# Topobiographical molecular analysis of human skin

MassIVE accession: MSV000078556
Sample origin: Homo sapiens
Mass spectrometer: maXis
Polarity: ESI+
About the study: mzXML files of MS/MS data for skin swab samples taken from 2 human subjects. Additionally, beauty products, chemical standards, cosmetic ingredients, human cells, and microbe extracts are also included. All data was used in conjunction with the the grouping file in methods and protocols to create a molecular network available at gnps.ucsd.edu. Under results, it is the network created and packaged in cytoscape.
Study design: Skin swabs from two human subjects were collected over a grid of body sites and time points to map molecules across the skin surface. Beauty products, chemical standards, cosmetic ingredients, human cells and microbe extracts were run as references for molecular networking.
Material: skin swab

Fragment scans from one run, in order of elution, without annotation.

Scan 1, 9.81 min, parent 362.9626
ion at 92.059, 0.076
ion at 105.034, 0.349
ion at 106.037, 0.070
ion at 133.083, 0.076
ion at 158.964, 0.140
ion at 163.075, 1.000
ion at 164.080, 0.355
ion at 233.873, 0.079
ion at 243.099, 0.105
ion at 261.183, 0.079

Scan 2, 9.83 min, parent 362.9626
ion at 90.982, 0.086
ion at 105.034, 0.459
ion at 106.037, 0.160
ion at 158.965, 0.090
ion at 163.076, 1.000
ion at 164.078, 0.455
ion at 166.081, 0.086
ion at 212.245, 0.086
ion at 235.930, 0.082
ion at 243.098, 0.213

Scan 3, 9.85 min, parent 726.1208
ion at 115.111, 0.204
ion at 173.152, 0.201
ion at 337.106, 0.201
ion at 714.535, 0.163
ion at 715.038, 0.157
ion at 722.553, 0.723
ion at 723.052, 1.000
ion at 723.552, 0.679
ion at 724.054, 0.415
ion at 724.553, 0.170

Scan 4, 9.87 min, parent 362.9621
ion at 105.032, 0.303
ion at 106.036, 0.172
ion at 107.967, 0.081
ion at 137.093, 0.092
ion at 158.966, 0.102
ion at 163.076, 1.000
ion at 164.078, 0.232
ion at 226.947, 0.183
ion at 284.930, 0.088
ion at 295.942, 0.088
